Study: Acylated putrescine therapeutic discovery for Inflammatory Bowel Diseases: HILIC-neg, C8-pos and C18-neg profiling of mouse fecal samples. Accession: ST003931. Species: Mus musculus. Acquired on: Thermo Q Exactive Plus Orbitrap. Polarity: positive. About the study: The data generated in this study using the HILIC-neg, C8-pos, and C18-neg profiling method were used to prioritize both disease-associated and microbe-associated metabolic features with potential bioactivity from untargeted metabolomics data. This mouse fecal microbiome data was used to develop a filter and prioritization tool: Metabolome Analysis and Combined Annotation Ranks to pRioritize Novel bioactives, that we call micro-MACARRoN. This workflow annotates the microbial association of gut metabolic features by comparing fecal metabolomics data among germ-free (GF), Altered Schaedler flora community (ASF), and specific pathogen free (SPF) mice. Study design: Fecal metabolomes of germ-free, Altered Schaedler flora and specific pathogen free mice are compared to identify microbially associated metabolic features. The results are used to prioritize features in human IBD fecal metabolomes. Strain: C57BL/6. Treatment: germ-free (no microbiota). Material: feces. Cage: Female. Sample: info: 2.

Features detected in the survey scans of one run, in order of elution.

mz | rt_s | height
441.325 | 260 | 4.1e5
863.614 | 260 | 2.7e5
528.375 | 260 | 1.3e6
550.388 | 260 | 1.2e6
255.232 | 260 | 1.2e6
594.414 | 260 | 5.2e5
284.331 | 260 | 1.2e6
462.335 | 260 | 9.5e5
237.221 | 260 | 6.6e5
374.344 | 260 | 4.3e5
602.900 | 260 | 4.2e5
616.426 | 260 | 2.6e5
504.320 | 260 | 2.4e5
862.610 | 261 | 5.7e5
572.902 | 261 | 4.9e5
390.322 | 261 | 8.8e5
431.809 | 261 | 5.3e5
310.310 | 261 | 3.2e5
507.364 | 261 | 2.8e5
462.837 | 261 | 4.9e5
437.349 | 262 | 1.0e6
425.215 | 262 | 2.7e5
624.913 | 262 | 3.5e5
468.309 | 263 | 4.9e5
395.333 | 263 | 3.4e5
520.359 | 264 | 2.6e5
328.267 | 264 | 5.7e5
498.346 | 264 | 3.6e5
368.259 | 264 | 5.2e5
608.912 | 265 | 3.1e5
451.390 | 265 | 3.8e5
299.222 | 265 | 3.6e5
297.083 | 265 | 3.3e5
326.378 | 266 | 2.3e5
328.321 | 266 | 2.9e5
609.909 | 266 | 2.4e5
608.411 | 266 | 4.9e5
286.238 | 266 | 2.5e5
449.154 | 266 | 8.1e5
518.324 | 267 | 8.7e5
478.293 | 267 | 7.6e5
392.314 | 267 | 1.1e6
308.295 | 267 | 2.3e5
370.332 | 267 | 7.0e5
346.332 | 267 | 6.4e5
631.921 | 267 | 4.4e5
261.243 | 267 | 2.7e5
413.266 | 267 | 2.2e5
532.368 | 267 | 2.2e5
357.300 | 267 | 3.4e5
389.112 | 268 | 3.0e5
402.358 | 268 | 8.2e5
623.435 | 268 | 4.8e5
448.363 | 268 | 2.4e5
557.396 | 269 | 1.3e6
579.409 | 269 | 1.0e6
601.422 | 269 | 8.4e5
448.342 | 269 | 2.6e5
404.338 | 269 | 2.6e5
413.349 | 269 | 2.3e5
245.226 | 269 | 2.3e5
535.382 | 269 | 1.4e6
263.237 | 269 | 1.1e6
316.285 | 269 | 7.7e5
529.458 | 269 | 4.2e5
642.422 | 269 | 3.4e5
344.352 | 269 | 1.0e6
272.258 | 269 | 7.9e5
294.240 | 269 | 4.0e5
469.845 | 270 | 8.2e5
345.229 | 270 | 3.7e5
491.356 | 270 | 8.1e5
722.505 | 270 | 5.3e5
678.479 | 271 | 1.1e6
410.324 | 271 | 5.6e5
348.288 | 271 | 2.4e5
653.934 | 271 | 4.6e5
252.045 | 271 | 3.0e5
331.224 | 271 | 7.9e5
494.324 | 271 | 7.1e5
419.277 | 271 | 3.6e5
504.380 | 272 | 8.1e5
463.304 | 272 | 2.5e5
675.947 | 272 | 2.2e5
485.347 | 272 | 2.6e5
441.321 | 272 | 6.6e5
227.128 | 272 | 4.8e5
372.302 | 272 | 3.5e5
428.337 | 272 | 2.5e5
450.358 | 272 | 2.5e5
349.181 | 273 | 6.3e5
371.163 | 273 | 4.3e5
527.367 | 273 | 3.4e5
340.284 | 273 | 2.4e5
313.274 | 273 | 9.6e5
237.164 | 273 | 4.4e5
549.380 | 273 | 2.8e5
584.380 | 273 | 2.7e5
368.316 | 274 | 7.2e5
390.298 | 274 | 5.8e5
